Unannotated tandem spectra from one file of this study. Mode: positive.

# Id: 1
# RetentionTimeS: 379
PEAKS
[184.100,100%]

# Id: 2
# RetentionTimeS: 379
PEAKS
[184.100,100%]

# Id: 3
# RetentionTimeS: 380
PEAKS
[184.100,100%]

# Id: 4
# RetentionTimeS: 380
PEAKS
[184.100,100%]

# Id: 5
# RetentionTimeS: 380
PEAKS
[184.100,100%]

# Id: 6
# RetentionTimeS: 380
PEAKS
[346.300,100%]

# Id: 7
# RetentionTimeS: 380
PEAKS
[184.100,100%]

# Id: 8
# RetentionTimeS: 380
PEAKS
[184.100,100%]

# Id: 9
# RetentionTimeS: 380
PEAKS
[184.100,100%]

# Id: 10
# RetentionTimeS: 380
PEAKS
[184.100,100%]

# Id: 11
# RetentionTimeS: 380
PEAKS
[184.100,100%]

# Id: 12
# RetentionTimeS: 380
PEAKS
[346.300,100%]

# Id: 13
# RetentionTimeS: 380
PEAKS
[184.100,100%]

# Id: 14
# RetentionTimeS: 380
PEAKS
[184.100,100%]

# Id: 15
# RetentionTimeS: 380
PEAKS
[184.100,100%]

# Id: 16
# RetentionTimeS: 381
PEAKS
[184.100,100%]

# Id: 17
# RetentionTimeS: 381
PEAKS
[184.100,100%]

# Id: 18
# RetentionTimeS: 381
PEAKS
[346.300,100%]

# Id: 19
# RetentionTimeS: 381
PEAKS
[184.100,100%]

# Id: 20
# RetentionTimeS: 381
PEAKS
[184.100,100%]

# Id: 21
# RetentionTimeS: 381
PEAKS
[184.100,100%]

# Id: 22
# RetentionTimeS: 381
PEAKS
[184.100,100%]

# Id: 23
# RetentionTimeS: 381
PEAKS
[184.100,100%]

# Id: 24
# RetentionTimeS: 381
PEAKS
[346.300,100%]

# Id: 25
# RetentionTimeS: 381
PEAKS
[184.100,100%]

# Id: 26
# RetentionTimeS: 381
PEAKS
[184.100,100%]

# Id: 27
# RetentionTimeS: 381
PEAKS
[184.100,100%]

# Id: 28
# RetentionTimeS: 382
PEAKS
[184.100,100%]

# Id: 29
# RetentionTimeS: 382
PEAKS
[184.100,100%]

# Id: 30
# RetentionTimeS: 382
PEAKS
[346.300,100%]

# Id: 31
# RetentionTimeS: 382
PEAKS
[184.100,100%]

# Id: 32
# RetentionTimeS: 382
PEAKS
[184.100,100%]

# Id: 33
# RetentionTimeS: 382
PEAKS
[184.100,100%]

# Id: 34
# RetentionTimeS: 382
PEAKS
[184.100,100%]

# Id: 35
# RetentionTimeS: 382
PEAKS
[184.100,100%]

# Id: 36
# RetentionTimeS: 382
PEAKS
[346.300,100%]

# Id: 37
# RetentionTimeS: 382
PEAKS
[184.100,100%]

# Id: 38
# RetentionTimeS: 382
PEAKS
[184.100,100%]

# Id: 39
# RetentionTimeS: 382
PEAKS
[184.100,100%]

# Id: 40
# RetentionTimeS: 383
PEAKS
[184.100,100%]

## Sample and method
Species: Mus musculus
MS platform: Agilent 6460 QQQ
This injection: method: standard dilution 1 in 20; metabolite timing: added before incubation; fraction: condensate; extract: no heat step; treatment: MED1 low-complexity domain with 150 nM RNA; material: liver metabolite extract with MED1 condensates
Study: Biomolecular condensates create phospholipid-enriched microenvironments (Part 6)
